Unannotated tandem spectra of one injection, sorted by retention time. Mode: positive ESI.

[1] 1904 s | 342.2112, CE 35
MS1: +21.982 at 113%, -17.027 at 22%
mass/charge  Int.
135.0265  1.000
296.3126  0.043
298.1856  0.077
324.3184  0.219

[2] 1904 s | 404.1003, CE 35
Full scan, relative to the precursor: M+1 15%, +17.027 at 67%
mass/charge  Int.
165.1796  0.065
187.8678  0.049
206.2529  0.044
242.2256  1.000
268.2004  0.203
275.0685  0.062
321.3746  0.057
385.4374  0.059
386.3149  0.213
387.3767  0.068

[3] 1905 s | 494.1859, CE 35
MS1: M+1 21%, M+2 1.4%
mass/charge  Int.
163.0195  0.196
187.0921  0.102
205.0027  0.144
247.0838  0.162
264.9889  0.194
279.0785  0.095
301.0745  0.215
320.1823  0.147
320.9570  1.000
338.9525  0.674

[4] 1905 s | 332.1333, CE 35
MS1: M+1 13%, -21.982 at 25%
mass/charge  Int.
153.0128  0.100
169.9969  0.310
180.0235  0.747
218.9934  1.000
260.9980  0.441
278.9102  0.640
286.0139  0.082
313.3574  0.129
314.1942  0.174
314.8945  0.145

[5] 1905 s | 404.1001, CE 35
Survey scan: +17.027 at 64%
mass/charge  Int.
224.1802  0.219
242.1579  1.000
268.0948  0.270
344.3755  0.073
358.3150  0.065
359.4126  0.054
369.2171  0.113
386.2604  0.343
387.2020  0.103
391.9146  0.064

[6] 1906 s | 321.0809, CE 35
mass/charge  Int.
127.0882  0.117
145.0327  0.150
162.9275  0.337
246.1190  0.092
247.1148  0.087
273.0137  0.070
284.2659  0.089
303.0182  1.000
304.1091  0.107
306.9332  0.091

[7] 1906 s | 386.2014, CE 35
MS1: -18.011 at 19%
mass/charge  Int.
120.9001  0.152
138.0804  0.139
224.1834  0.387
257.8848  0.103
258.7857  0.071
294.9256  0.159
358.1777  0.101
368.2984  1.000
369.2331  0.183
371.1303  0.074

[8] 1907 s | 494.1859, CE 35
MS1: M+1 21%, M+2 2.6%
mass/charge  Int.
162.9867  0.233
204.9264  0.167
246.9701  0.156
265.0854  0.177
300.7859  0.284
314.2120  0.158
320.2104  0.285
320.9088  1.000
338.2260  0.165
338.9918  0.642

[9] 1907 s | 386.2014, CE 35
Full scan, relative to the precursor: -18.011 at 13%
mass/charge  Int.
121.0404  0.311
138.0797  0.161
178.9818  0.093
224.0556  0.684
295.0710  0.667
328.2278  0.135
340.2633  0.112
341.0601  0.144
368.1505  1.000
369.1297  0.450

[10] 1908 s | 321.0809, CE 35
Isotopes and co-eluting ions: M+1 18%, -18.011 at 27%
mass/charge  Int.
144.9108  0.355
158.0565  0.106
162.9123  0.349
232.9524  0.144
247.1097  0.159
284.9865  0.285
302.0142  0.219
303.0640  1.000
304.1340  0.106
306.7560  0.146

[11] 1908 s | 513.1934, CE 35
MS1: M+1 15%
mass/charge  Int.
248.2272  0.136
328.1427  0.106
331.3071  0.116
349.0800  0.094
351.1602  1.000
410.1472  0.444
428.1944  0.688
466.9693  0.955
495.2245  0.406
504.2314  0.084

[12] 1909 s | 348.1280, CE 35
mass/charge  Int.
169.0298  1.000
180.0384  0.098
313.2466  0.045
316.1550  0.048
329.1548  0.172
330.1149  0.385
330.8315  0.472
338.3968  0.050

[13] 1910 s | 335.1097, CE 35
mass/charge  Int.
289.1226  0.051
299.1672  0.087
317.1374  1.000

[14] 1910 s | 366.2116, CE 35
mass/charge  Int.
168.7894  0.451
204.0669  0.758
218.1807  0.125
227.1360  0.223
292.0342  0.117
330.3292  0.185
331.3170  0.127
348.1841  1.000
349.4084  0.266
352.1613  0.159

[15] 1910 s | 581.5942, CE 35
mass/charge  Int.
337.1664  0.521
338.0624  0.327
369.1835  0.284
375.4229  0.327
405.2419  0.632
413.0995  0.295
419.1266  0.540
538.3391  0.331
563.0854  1.000
564.2730  0.387

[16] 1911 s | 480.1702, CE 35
mass/charge  Int.
187.0573  0.172
318.1448  0.421
319.0394  0.285
325.1223  0.222
349.1008  0.327
408.0831  0.553
444.1133  0.198
444.7285  0.462
461.4733  0.310
462.2749  1.000

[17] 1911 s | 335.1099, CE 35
mass/charge  Int.
171.9334  0.048
173.0647  0.045
272.0435  0.049
289.2024  0.064
299.2582  0.066
317.1815  1.000

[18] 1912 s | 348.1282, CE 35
mass/charge  Int.
168.9299  1.000
180.0537  0.070
313.2771  0.055
316.1965  0.051
329.0881  0.058
330.1949  0.363
330.9459  0.381

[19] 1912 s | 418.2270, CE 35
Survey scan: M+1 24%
mass/charge  Int.
239.1191  1.000
400.3571  0.175
400.9640  0.158

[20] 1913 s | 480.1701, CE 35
mass/charge  Int.
233.2266  0.176
247.1243  0.149
318.0840  0.145
349.2686  0.206
351.3096  0.129
408.3481  0.380
426.9217  0.162
444.0015  0.301
444.9097  1.000
462.1325  0.836

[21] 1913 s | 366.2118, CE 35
mass/charge  Int.
169.0560  0.183
186.8099  0.173
204.0871  0.548
227.0479  0.167
234.0759  0.130
312.7303  0.190
330.2182  0.246
344.7800  0.124
348.0367  1.000
349.0649  0.148

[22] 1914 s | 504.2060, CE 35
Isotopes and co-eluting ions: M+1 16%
mass/charge  Int.
152.0776  0.072
170.0740  0.130
468.2299  0.150
486.2247  1.000

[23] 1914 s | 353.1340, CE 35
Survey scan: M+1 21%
mass/charge  Int.
185.0971  0.085
307.2267  0.051
309.1808  0.062
317.2912  0.115
325.1982  0.110
335.2478  1.000
336.3220  0.147
344.2898  0.082

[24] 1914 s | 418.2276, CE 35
mass/charge  Int.
239.1772  1.000
400.1520  0.160
400.9848  0.146

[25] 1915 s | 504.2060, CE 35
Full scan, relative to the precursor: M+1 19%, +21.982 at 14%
mass/charge  Int.
152.0986  0.062
170.1310  0.144
450.1917  0.056
468.2117  0.153
486.2296  1.000

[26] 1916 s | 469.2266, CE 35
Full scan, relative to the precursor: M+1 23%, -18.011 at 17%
mass/charge  Int.
240.1391  0.111
307.2523  0.539
337.2300  0.101
339.1711  0.105
360.2664  0.139
404.6899  0.095
409.8100  0.112
451.2448  1.000
452.0240  0.133
460.9376  0.366

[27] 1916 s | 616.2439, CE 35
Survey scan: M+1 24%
mass/charge  Int.
369.0350  0.198
386.9582  0.481
404.7818  0.777
424.8063  0.285
454.3093  0.156
483.9310  0.142
580.0420  0.350
580.8237  1.000
598.1373  0.260
599.1261  0.156

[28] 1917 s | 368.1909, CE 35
mass/charge  Int.
206.1139  0.126
231.0480  0.156
248.9765  1.000
313.8802  0.064
315.0583  0.646
324.1445  0.117
327.2536  0.068
332.2950  0.150
333.2148  0.072
350.3413  0.456

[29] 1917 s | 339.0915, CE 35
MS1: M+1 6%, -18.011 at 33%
mass/charge  Int.
158.9925  0.070
162.8024  0.091
176.9687  0.163
279.1548  0.094
283.1530  0.085
295.1342  0.101
311.2496  0.074
320.2391  0.242
321.1044  1.000
330.1258  0.074

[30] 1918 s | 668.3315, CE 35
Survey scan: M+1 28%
mass/charge  Int.
327.1502  1.000

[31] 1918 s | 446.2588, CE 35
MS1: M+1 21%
mass/charge  Int.
165.0583  0.048
239.1482  1.000

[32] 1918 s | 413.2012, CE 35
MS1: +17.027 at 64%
mass/charge  Int.
233.7867  0.186
251.2124  0.171
253.0427  0.171
280.9162  0.135
311.1448  0.113
322.9800  0.115
370.3850  0.239
395.2059  1.000
396.4706  0.143
403.7461  0.118

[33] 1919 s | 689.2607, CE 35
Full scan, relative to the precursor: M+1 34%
mass/charge  Int.
396.9806  0.044
495.3408  0.089
527.3478  1.000
528.2427  0.075
670.4092  0.078
671.2540  0.094

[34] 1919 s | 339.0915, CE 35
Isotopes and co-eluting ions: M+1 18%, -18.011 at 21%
mass/charge  Int.
159.0443  0.145
162.9670  0.139
176.9717  0.143
278.2012  0.240
279.0023  0.118
295.2342  0.107
301.9873  0.124
303.0237  0.164
320.6632  1.000
321.3696  0.733

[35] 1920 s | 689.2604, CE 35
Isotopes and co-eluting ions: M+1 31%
mass/charge  Int.
349.1367  0.040
527.2787  1.000
528.2128  0.169
671.4926  0.075

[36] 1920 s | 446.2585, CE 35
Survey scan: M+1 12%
mass/charge  Int.
165.1158  0.051
239.1287  1.000

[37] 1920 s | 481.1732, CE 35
mass/charge  Int.
319.1210  0.577
349.1831  0.210
391.3324  0.227
406.1838  0.275
409.2280  0.313
421.2672  0.558
437.2201  0.238
445.1150  0.418
463.2237  1.000
472.0071  0.254

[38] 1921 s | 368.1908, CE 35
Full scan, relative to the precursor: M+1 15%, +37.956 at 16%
mass/charge  Int.
206.0654  0.361
235.7672  0.172
247.8118  0.223
248.9792  0.967
296.8043  0.139
315.0313  1.000
349.6789  0.152
350.4003  0.996
351.1556  0.184
359.0912  0.204

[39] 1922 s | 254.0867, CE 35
mass/charge  Int.
210.0606  0.067
217.9293  0.048
218.9739  1.000
236.1947  0.068

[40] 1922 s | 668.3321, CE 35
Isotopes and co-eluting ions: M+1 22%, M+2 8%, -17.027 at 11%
mass/charge  Int.
327.2274  1.000
328.1897  0.717
488.9905  0.042

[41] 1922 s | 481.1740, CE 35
mass/charge  Int.
319.1369  1.000
349.2227  0.104
391.2740  0.089
406.0275  0.339
421.2328  0.213
427.3418  0.158
435.0755  0.097
437.2364  0.107
445.2541  0.400
463.1418  0.752

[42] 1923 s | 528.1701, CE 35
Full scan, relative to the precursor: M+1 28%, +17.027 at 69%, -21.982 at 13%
mass/charge  Int.
330.0084  0.067
348.1729  1.000
365.9592  0.893
408.0433  0.058
510.1336  0.144
511.1527  0.065

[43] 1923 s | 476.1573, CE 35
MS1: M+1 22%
mass/charge  Int.
314.2413  0.117
329.2499  0.136
345.0874  0.135
369.3019  0.155
387.2609  0.174
405.0591  0.674
423.0181  0.988
440.9209  1.000
458.2420  0.406
459.1311  0.156

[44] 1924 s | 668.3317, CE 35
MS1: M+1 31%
mass/charge  Int.
327.2484  1.000
328.2715  0.759
490.0352  0.042
651.0967  0.056

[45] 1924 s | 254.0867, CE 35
mass/charge  Int.
207.9255  0.041
210.0919  0.052
219.0155  1.000
236.0558  0.113

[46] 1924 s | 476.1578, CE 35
mass/charge  Int.
181.9773  0.105
296.9597  0.095
313.9033  0.119
345.3166  0.101
387.0751  0.160
405.1016  0.784
423.1893  1.000
441.2282  0.643
458.2258  0.378
459.2090  0.127

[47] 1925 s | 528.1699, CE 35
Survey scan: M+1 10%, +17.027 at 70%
mass/charge  Int.
172.0053  0.040
294.8777  0.041
330.2815  0.098
348.1709  1.000
365.9131  0.999
408.2729  0.064
491.7715  0.060
509.4505  0.069
510.2612  0.201

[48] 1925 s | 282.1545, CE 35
mass/charge  Int.
134.1509  0.215
199.8336  0.235
222.1931  0.110
236.1214  0.415
237.0916  0.225
238.2603  0.126
246.2589  0.162
254.0774  0.339
264.0286  1.000
264.7426  0.653

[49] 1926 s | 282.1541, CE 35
mass/charge  Int.
194.0046  0.133
195.1840  0.145
236.0214  0.326
238.0887  0.125
240.1146  0.166
246.1092  0.116
250.2560  0.161
264.1487  1.000
264.9373  0.632
272.9841  0.167

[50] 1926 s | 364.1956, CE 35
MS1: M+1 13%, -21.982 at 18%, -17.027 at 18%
mass/charge  Int.
167.0771  0.129
185.1174  0.433
202.0862  0.091
216.9516  0.104
292.9580  0.120
311.1685  0.041
328.2227  0.045
328.8832  0.041
346.1984  0.948
347.1695  1.000

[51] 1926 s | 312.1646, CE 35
mass/charge  Int.
115.0072  0.270
132.9569  1.000
179.1808  0.071
183.1842  0.088
267.2936  0.096
270.2141  0.064
284.1188  0.158
294.2438  0.976
295.2869  0.195
303.0952  0.057

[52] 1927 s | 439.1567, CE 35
mass/charge  Int.
229.2047  1.000
275.1396  0.066
277.0874  0.232
306.7047  0.068
326.2030  0.360
380.1238  0.080
393.1364  0.065
420.6608  0.064
421.3594  0.287
429.6983  0.065

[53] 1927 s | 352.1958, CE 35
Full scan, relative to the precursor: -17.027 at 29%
mass/charge  Int.
153.9627  0.142
220.1744  0.167
232.2030  0.128
254.8936  0.252
270.2682  0.161
270.9082  0.137
278.1418  0.227
306.3482  0.222
322.1745  0.143
334.1023  1.000

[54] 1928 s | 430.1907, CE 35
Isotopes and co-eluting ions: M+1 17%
mass/charge  Int.
236.7454  0.058
319.8633  0.090
320.7521  0.845
338.3340  0.267
338.9669  1.000
383.9823  0.045
412.4487  0.223

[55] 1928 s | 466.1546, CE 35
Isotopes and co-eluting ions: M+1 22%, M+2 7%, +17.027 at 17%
mass/charge  Int.
155.0237  0.073
258.8544  0.135
294.8025  0.135
304.1613  0.192
305.2445  1.000
333.9059  0.048
363.2352  0.741
381.1491  0.302
404.2943  0.072
448.1010  0.380

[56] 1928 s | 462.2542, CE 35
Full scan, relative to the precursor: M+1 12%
mass/charge  Int.
283.1046  1.000
444.9044  0.050

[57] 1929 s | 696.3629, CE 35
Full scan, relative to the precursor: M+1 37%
mass/charge  Int.
327.1957  1.000

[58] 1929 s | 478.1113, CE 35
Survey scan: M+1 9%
mass/charge  Int.
161.8835  0.105
178.9908  0.432
308.1018  0.305
330.9989  0.040
349.0053  1.000
403.1910  0.199
460.0449  0.049

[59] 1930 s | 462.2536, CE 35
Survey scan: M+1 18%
mass/charge  Int.
283.2020  1.000
444.7258  0.053

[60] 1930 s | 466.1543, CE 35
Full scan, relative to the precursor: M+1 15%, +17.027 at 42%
mass/charge  Int.
305.1391  1.000
363.2732  0.180
381.2169  0.065
448.0131  0.059

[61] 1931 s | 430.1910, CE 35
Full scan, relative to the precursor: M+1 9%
mass/charge  Int.
162.9354  0.117
222.9449  0.051
303.0215  0.053
320.2282  0.105
320.9528  0.657
338.1945  0.131
338.9224  1.000
386.4236  0.057
411.2962  0.086
412.2382  0.248

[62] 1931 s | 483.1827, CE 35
mass/charge  Int.
262.0728  0.166
263.0423  0.197
280.0397  1.000
319.8976  0.093
321.1451  0.189
422.9854  0.060
430.8105  0.069
447.2335  0.059
464.3272  0.116
465.2346  0.216

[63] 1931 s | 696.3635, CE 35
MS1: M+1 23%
mass/charge  Int.
327.1697  1.000

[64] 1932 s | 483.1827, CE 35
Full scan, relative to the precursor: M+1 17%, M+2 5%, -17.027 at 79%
mass/charge  Int.
204.0592  0.100
262.1372  0.204
263.1304  0.082
280.1559  1.000
320.3958  0.080
321.2541  0.198
422.0265  0.061
429.1830  0.060
464.3903  0.074
465.2830  0.211

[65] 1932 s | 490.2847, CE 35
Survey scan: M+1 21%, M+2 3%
mass/charge  Int.
283.1312  1.000

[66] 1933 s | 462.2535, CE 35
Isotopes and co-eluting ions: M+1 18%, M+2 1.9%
mass/charge  Int.
283.2072  0.646
284.2032  1.000
445.8697  0.079

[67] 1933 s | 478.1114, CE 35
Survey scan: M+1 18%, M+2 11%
mass/charge  Int.
162.0311  0.084
178.9627  0.406
284.1345  0.042
308.1656  0.245
331.0801  0.049
349.0699  1.000
403.1194  0.201

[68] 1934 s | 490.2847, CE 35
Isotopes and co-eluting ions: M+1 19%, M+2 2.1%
mass/charge  Int.
283.1313  1.000

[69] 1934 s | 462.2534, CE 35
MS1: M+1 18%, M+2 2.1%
mass/charge  Int.
283.1651  0.562
284.2028  1.000

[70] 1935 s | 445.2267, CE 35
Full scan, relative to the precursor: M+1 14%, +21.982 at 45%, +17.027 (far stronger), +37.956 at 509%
mass/charge  Int.
249.1218  0.118
279.0846  0.118
316.1886  1.000
333.1984  0.139
347.1404  0.165
353.2090  0.119
364.9957  0.157
369.9699  0.228
401.4125  0.570
427.1027  0.534

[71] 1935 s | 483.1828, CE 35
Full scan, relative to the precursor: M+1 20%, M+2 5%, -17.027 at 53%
mass/charge  Int.
280.2492  0.616
281.1918  0.981
304.0459  0.141
321.0006  0.299
322.2345  1.000
371.1789  0.137
413.1846  0.173
440.0707  0.330
466.2249  0.771
475.4654  0.169

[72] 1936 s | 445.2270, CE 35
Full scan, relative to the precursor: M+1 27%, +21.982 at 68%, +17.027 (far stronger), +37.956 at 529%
mass/charge  Int.
261.1095  0.200
281.0149  0.201
316.0648  0.706
347.2529  0.306
357.1949  0.217
359.1328  0.231
409.8769  0.239
415.2946  0.226
427.0855  1.000
427.9373  0.337

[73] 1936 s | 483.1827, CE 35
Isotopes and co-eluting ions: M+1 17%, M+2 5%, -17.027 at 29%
mass/charge  Int.
244.9456  0.083
246.2105  0.111
262.0032  0.217
280.1106  0.315
281.0658  0.622
321.2118  0.260
322.2570  1.000
355.2659  0.118
466.1867  0.542
475.1159  0.463

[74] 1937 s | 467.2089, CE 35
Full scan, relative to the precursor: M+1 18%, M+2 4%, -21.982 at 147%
mass/charge  Int.
305.1595  1.000
306.1870  0.072

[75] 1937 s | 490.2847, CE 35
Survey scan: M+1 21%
mass/charge  Int.
283.1855  0.736
284.1467  1.000

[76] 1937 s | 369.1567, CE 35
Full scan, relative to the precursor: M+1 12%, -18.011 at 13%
mass/charge  Int.
111.0303  0.086
189.0020  0.128
203.1935  0.169
207.2039  0.192
234.0652  0.123
237.2757  0.120
322.9173  0.081
327.3524  0.121
336.9779  0.346
351.1602  1.000

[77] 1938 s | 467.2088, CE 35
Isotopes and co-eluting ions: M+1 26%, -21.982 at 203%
mass/charge  Int.
305.1874  1.000
306.2993  0.066

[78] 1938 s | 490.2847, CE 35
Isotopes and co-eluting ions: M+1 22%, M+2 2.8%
mass/charge  Int.
283.1206  0.686
284.2243  1.000

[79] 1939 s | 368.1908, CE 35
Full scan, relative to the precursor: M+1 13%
mass/charge  Int.
189.1765  0.240
207.1096  0.385
236.2115  0.206
323.1782  0.260
325.1967  0.221
327.2141  0.199
337.1258  0.828
340.9043  0.360
351.1937  1.000
359.8107  0.357

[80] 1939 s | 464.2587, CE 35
mass/charge  Int.
283.1465  0.674
284.2996  0.572
285.1721  1.000
446.3012  0.046
447.0864  0.097

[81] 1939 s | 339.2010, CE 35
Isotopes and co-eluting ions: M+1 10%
mass/charge  Int.
123.0476  0.072
141.0174  0.092
159.0005  0.399
177.0492  0.489
303.1385  0.089
307.2260  0.071
311.3013  0.047
321.0320  1.000
322.3698  0.096
330.2798  0.072

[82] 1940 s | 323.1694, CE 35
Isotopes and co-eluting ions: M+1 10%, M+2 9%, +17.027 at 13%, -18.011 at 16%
mass/charge  Int.
262.9676  0.285
277.1163  0.166
279.2021  0.220
288.0216  0.153
295.1520  0.848
305.1443  1.000
306.1907  0.197
313.3387  0.458
314.2198  0.185
316.8143  0.183

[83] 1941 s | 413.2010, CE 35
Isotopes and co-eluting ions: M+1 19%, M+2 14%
mass/charge  Int.
196.9818  0.170
220.0958  0.301
238.2343  0.253
251.1663  0.147
298.1879  0.227
301.2753  0.367
372.0345  0.442
385.3265  0.219
395.1486  1.000
396.2492  0.235

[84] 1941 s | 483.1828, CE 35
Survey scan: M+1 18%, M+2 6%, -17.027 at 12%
mass/charge  Int.
280.1435  0.075
281.1953  0.092
281.9539  0.069
309.1760  1.000
321.1766  0.153
322.0596  0.076
323.1348  0.599
379.3396  0.104
441.3396  0.203
467.2701  0.220

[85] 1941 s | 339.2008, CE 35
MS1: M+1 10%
mass/charge  Int.
123.0569  0.083
140.9079  0.056
159.0346  0.427
176.9773  0.458
262.0820  0.054
295.2144  0.098
303.1838  0.108
307.1519  0.142
321.1180  1.000
322.2214  0.098

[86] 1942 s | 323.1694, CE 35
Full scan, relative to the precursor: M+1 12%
mass/charge  Int.
117.1475  0.066
146.9043  0.078
204.1336  0.133
264.9340  0.142
277.2421  0.087
287.0526  0.094
295.0786  0.225
305.2000  1.000
316.8778  0.116
323.1701  0.117

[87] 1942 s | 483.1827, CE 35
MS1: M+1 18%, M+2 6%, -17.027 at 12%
mass/charge  Int.
203.0387  0.153
281.1289  0.153
282.1539  0.137
309.1922  1.000
321.1852  0.219
322.1480  0.146
323.2312  0.812
379.1374  0.161
441.1803  0.345
467.2774  0.352

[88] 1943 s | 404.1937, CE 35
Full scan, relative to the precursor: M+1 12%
mass/charge  Int.
224.1611  0.260
242.1848  1.000
255.1686  0.242
308.1242  0.167
316.9235  0.207
360.2007  0.326
374.2548  0.165
377.3681  0.163
385.2509  0.190
386.1081  0.906

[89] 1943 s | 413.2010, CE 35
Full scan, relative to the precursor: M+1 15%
mass/charge  Int.
149.1266  0.190
234.2551  0.124
252.0536  0.315
259.2312  0.179
301.1898  0.134
325.9807  0.120
368.1608  0.128
396.2183  1.000
397.3474  0.218
405.1142  0.686

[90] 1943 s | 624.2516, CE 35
mass/charge  Int.
211.0387  0.091
233.1083  0.064
300.0885  0.808
462.0800  1.000
570.7869  0.088
588.3599  0.066
589.0395  0.045

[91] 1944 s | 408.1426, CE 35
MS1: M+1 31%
mass/charge  Int.
176.1210  0.055
261.0608  0.053
262.0496  0.079
279.1112  1.000
391.2555  0.154

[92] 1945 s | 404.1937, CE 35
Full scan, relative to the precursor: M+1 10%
mass/charge  Int.
224.1061  0.418
242.1689  0.855
257.2792  0.370
288.2417  0.287
295.2980  0.297
359.3801  0.302
385.8082  0.458
386.4361  1.000
387.2401  0.337
394.9123  0.283

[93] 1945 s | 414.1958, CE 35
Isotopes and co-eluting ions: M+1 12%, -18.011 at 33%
mass/charge  Int.
197.0168  0.158
251.2541  0.239
252.2409  0.323
258.1425  0.158
262.1071  0.173
285.2531  0.280
395.3192  0.563
396.2458  1.000
397.0402  0.474
404.7088  0.173

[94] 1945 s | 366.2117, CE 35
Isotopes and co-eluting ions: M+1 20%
mass/charge  Int.
234.9727  0.480
253.2107  0.462
278.0250  0.242
294.0503  0.224
300.2544  0.419
305.9163  0.297
320.0807  0.523
330.3762  0.227
332.8930  0.274
348.2478  1.000

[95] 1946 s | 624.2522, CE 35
mass/charge  Int.
211.0061  0.095
233.1521  0.088
283.1070  0.056
300.0626  0.809
462.0446  1.000
570.7216  0.103
588.1190  0.044
588.7796  0.067
606.1983  0.043

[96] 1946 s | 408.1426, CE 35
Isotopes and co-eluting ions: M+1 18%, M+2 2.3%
mass/charge  Int.
175.9967  0.051
261.0902  0.060
262.0169  0.077
279.0390  1.000
391.1801  0.054

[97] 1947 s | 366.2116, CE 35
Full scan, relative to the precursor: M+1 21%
mass/charge  Int.
129.1078  0.107
201.0450  0.087
203.0792  0.080
231.8015  0.051
235.2021  0.295
237.1392  0.041
299.9490  0.068
338.1553  0.181
348.1684  1.000
349.3480  0.072

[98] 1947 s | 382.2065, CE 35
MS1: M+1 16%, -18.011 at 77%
mass/charge  Int.
132.0643  0.122
233.9308  0.116
234.8877  0.122
302.1916  0.341
310.3307  0.117
316.1279  0.122
326.3181  0.436
336.2901  0.254
344.9775  0.206
364.1104  1.000

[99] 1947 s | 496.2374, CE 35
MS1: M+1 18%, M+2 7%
mass/charge  Int.
334.2059  1.000
335.1342  0.301
340.8199  0.255
346.9951  0.212
411.2252  0.683
421.2751  0.597
437.2708  0.239
450.2429  0.409
478.1257  0.852
486.5761  0.337

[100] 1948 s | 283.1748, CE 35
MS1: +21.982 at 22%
mass/charge  Int.
88.9847  0.544
132.9442  1.000
177.0785  0.819
195.1426  0.216
220.9665  0.074
239.1444  0.183
247.2003  0.045
265.1726  0.169

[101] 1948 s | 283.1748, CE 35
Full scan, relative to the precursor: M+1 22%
mass/charge  Int.
88.9542  0.556
133.0672  1.000
177.0509  0.738
195.1296  0.209
221.0631  0.110
239.1954  0.186
247.2460  0.049
265.1615  0.169

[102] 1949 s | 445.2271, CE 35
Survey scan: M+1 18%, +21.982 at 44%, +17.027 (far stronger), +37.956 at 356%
mass/charge  Int.
221.9610  0.185
250.9735  0.138
284.2977  0.427
300.2418  0.123
316.9808  1.000
329.8589  0.160
361.8787  0.239
371.1616  0.275
386.8798  0.137
428.1024  0.519

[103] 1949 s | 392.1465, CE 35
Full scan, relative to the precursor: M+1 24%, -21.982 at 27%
mass/charge  Int.
245.1217  1.000
263.0657  0.220
317.1454  0.050
374.2118  0.058

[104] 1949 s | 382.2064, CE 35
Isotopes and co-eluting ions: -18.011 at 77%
mass/charge  Int.
160.1512  0.403
216.9479  0.313
220.0206  0.694
257.1436  0.272
280.1083  0.585
302.1998  0.298
336.7315  0.407
340.4131  0.324
346.2797  0.380
348.0622  1.000

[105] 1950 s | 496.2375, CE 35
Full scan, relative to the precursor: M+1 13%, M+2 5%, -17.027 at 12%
mass/charge  Int.
245.2332  0.248
334.1945  1.000
360.2586  0.116
393.1800  0.270
411.0352  0.437
421.1181  0.127
437.2073  0.249
478.0992  0.805
479.2756  0.277
486.7858  0.137

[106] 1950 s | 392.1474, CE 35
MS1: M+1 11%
mass/charge  Int.
245.0872  1.000
263.0689  0.160
317.0785  0.055
374.2552  0.045

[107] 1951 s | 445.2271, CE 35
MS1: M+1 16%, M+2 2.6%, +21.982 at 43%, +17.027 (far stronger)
mass/charge  Int.
233.0830  0.079
261.0356  0.078
284.1779  0.276
317.1275  1.000
318.0961  0.124
415.0920  0.109
423.2405  0.193
428.2325  0.561
430.0586  0.099
437.7309  0.081

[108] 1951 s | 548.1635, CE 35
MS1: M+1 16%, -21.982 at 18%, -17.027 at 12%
mass/charge  Int.
215.0509  0.077
318.8597  0.191
335.8164  0.072
336.6804  0.310
476.8179  0.071
494.3734  0.065
495.0469  0.130
511.3494  0.077
512.4872  1.000
530.0222  0.088

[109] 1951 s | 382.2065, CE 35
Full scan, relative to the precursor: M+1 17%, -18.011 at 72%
mass/charge  Int.
162.1200  0.131
270.2379  0.127
287.2218  0.266
336.2823  0.127
348.0473  0.166
366.0417  1.000
366.9482  0.216
368.8886  0.174
372.2816  0.233
375.0826  0.437

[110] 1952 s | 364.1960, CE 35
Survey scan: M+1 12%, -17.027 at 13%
mass/charge  Int.
187.0824  0.208
200.2502  0.132
202.0647  0.227
243.0419  0.066
258.7900  0.070
303.1202  0.108
337.0018  0.590
346.2281  1.000
347.0386  0.184
354.8070  0.125

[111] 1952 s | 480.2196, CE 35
mass/charge  Int.
248.1574  0.094
333.1592  0.047
377.2664  0.509
395.0917  1.000

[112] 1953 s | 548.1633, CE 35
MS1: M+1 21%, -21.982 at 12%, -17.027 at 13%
mass/charge  Int.
173.0041  0.074
215.0752  0.101
318.9683  0.235
335.9814  0.129
336.9351  0.279
476.9047  0.070
494.6953  0.217
511.4592  0.161
512.5914  1.000
530.0539  0.058

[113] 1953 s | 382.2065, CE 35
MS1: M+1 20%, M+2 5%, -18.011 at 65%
mass/charge  Int.
190.0346  0.158
283.2715  0.171
338.0914  0.343
365.0972  0.111
366.1619  0.355
367.3334  1.000
369.9257  0.148
377.7706  0.310

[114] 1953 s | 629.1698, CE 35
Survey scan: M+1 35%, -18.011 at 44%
mass/charge  Int.
453.2917  1.000
575.0830  0.049
593.1411  0.186
611.2263  0.400

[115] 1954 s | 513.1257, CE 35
mass/charge  Int.
161.1298  0.239
351.3881  0.132
366.2086  0.188
398.1088  0.130
410.3034  0.692
428.2637  0.859
431.3470  0.146
459.3309  0.153
495.3043  1.000
498.2787  0.102

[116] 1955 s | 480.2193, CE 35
mass/charge  Int.
248.1393  0.094
333.1487  0.043
377.2436  0.488
395.0427  1.000

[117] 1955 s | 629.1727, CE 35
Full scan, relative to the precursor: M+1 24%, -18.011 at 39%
mass/charge  Int.
453.1673  1.000
491.1472  0.041
593.1016  0.127
611.2675  0.388

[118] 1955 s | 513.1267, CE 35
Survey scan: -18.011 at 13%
mass/charge  Int.
195.1080  0.116
213.1480  0.118
337.3153  0.236
351.0734  0.253
410.1215  0.208
428.0729  0.791
439.3050  0.233
454.4016  0.183
495.3094  1.000
504.8148  0.162

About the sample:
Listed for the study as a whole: Petroselinum crispum, blank sample
MS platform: LTQ-FT (Thermo Fisher Scientific)
Run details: cultivar: Paramount; organism: Petroselinum crispum; tissue: shoot; treatment: greenhouse grown
Data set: LC-MS analysis of parsley
Accession: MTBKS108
